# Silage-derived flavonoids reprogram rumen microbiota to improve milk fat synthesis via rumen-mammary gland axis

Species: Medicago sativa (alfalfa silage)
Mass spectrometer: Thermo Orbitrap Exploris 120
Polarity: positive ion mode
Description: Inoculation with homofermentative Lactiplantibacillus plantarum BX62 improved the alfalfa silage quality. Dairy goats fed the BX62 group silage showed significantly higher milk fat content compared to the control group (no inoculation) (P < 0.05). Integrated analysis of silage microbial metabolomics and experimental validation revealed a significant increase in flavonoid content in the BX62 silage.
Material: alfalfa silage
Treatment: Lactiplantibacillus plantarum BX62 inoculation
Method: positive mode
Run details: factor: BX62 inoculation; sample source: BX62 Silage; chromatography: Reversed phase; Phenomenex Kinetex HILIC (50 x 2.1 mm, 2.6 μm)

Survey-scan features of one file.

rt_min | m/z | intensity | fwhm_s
3.31 | 245.1383 | 3.3e6 | 3
3.31 | 285.1674 | 3.1e6 | 3
3.31 | 333.1445 | 2.8e6 | 3
3.31 | 355.1274 | 2.8e6 | 3
3.31 | 191.1065 | 2.4e6 | 3
3.31 | 262.1649 | 2.3e6 | 3
3.31 | 325.1434 | 2.3e6 | 3
3.31 | 337.1433 | 1.8e6 | 3
3.31 | 593.1863 | 1.2e6 | 3
3.32 | 392.1917 | 6.6e6 | 3
3.32 | 207.1378 | 5.5e6 | 3
3.32 | 397.1624 | 5.1e6 | 3
3.32 | 413.1208 | 2.9e6 | 3
3.32 | 413.1366 | 1.4e6 | 3
3.33 | 416.3008 | 1.3e6 | 5
3.33 | 293.1722 | 3.5e6 | 8
3.33 | 612.3047 | 2.3e6 | 3
3.33 | 769.1611 | 2.2e6 | 4
3.33 | 647.2704 | 1.9e6 | 13
3.33 | 348.2168 | 1.7e6 | 3
3.33 | 239.0889 | 1.3e6 | 3
3.34 | 448.3065 | 6.8e6 | 4
3.34 | 446.2907 | 3.5e6 | 4
3.34 | 312.2531 | 2.0e6 | 5
3.34 | 388.2693 | 1.5e6 | 4
3.34 | 327.1585 | 1.5e6 | 4
3.35 | 362.2536 | 7.6e6 | 11
3.35 | 450.2271 | 4.9e6 | 3
3.35 | 630.2814 | 3.9e6 | 3
3.35 | 444.2600 | 3.4e6 | 15
3.35 | 536.2340 | 3.3e6 | 4
3.35 | 509.1443 | 2.7e6 | 3
3.35 | 294.1923 | 1.6e6 | 2
3.35 | 541.1894 | 4.6e6 | 4
3.35 | 251.1636 | 4.2e6 | 8
3.35 | 501.1964 | 2.5e6 | 4
3.35 | 557.1632 | 1.7e6 | 4
3.35 | 535.1083 | 1.6e6 | 4
3.36 | 383.1830 | 7.6e6 | 13
3.36 | 1105.5421 | 4.5e6 | 3
3.36 | 229.1221 | 2.8e6 | 3
3.36 | 221.1534 | 2.5e6 | 5
3.36 | 265.1428 | 2.3e6 | 4
3.36 | 265.1043 | 2.0e6 | 3
3.36 | 303.0991 | 1.9e6 | 3
3.36 | 337.0682 | 1.3e6 | 3
3.36 | 1127.5240 | 1.3e6 | 3
3.36 | 488.3040 | 1.3e6 | 5
3.37 | 251.1259 | 4.9e6 | 5
3.37 | 233.1534 | 2.8e6 | 13
3.37 | 201.1636 | 2.4e6 | 4
3.37 | 167.1428 | 2.0e6 | 3
3.37 | 325.1627 | 1.9e6 | 9
3.37 | 237.0520 | 1.4e6 | 2
3.37 | 201.1272 | 1.4e6 | 3
3.37 | 555.2045 | 1.3e6 | 3
3.37 | 412.2693 | 6.3e6 | 4
3.37 | 149.1323 | 4.8e6 | 3
3.37 | 305.2474 | 3.2e6 | 5
3.37 | 293.1512 | 3.2e6 | 3
3.37 | 272.2218 | 2.9e6 | 3
3.37 | 622.2527 | 2.7e6 | 4
3.37 | 364.1978 | 2.6e6 | 4
3.37 | 253.1782 | 2.4e6 | 7
3.37 | 679.2973 | 2.1e6 | 4
3.37 | 471.3469 | 1.9e6 | 4
3.37 | 213.1847 | 1.9e6 | 3
3.37 | 598.2555 | 1.7e6 | 3
3.37 | 453.3361 | 1.5e6 | 4
3.37 | 291.1565 | 1.4e6 | 4
3.37 | 215.0701 | 1.4e6 | 4
3.37 | 472.2913 | 1.4e6 | 5
3.37 | 480.3531 | 1.3e6 | 5
3.37 | 107.0853 | 1.3e6 | 4
3.37 | 385.1279 | 1.3e6 | 5
3.38 | 85.0758 | 6.4e6 | 2
3.38 | 829.1818 | 2.9e6 | 5
3.38 | 332.2794 | 2.8e6 | 4
3.38 | 289.2524 | 2.7e6 | 4
3.38 | 257.0807 | 1.4e6 | 3
3.38 | 276.1955 | 1.3e6 | 2
3.39 | 959.4832 | 9.0e6 | 3
3.39 | 378.2636 | 3.8e6 | 4
3.39 | 981.4656 | 2.7e6 | 3
3.39 | 661.2867 | 3.8e6 | 3
3.39 | 355.1728 | 1.8e6 | 7
3.39 | 975.5152 | 1.3e6 | 4
3.40 | 442.3163 | 8.7e6 | 5
3.40 | 233.1745 | 2.6e6 | 3
3.40 | 286.1647 | 2.1e6 | 3
3.40 | 179.1428 | 2.0e6 | 3
3.40 | 378.3213 | 1.9e6 | 3
3.40 | 1121.5743 | 1.9e6 | 4
3.40 | 644.2967 | 1.3e6 | 3
3.40 | 430.3161 | 1.2e6 | 6
3.41 | 255.1565 | 9.0e6 | 3
3.41 | 1091.5631 | 4.6e6 | 3
3.41 | 307.0941 | 2.5e6 | 3
3.41 | 376.1786 | 2.0e6 | 5
3.41 | 379.2453 | 6.1e6 | 17
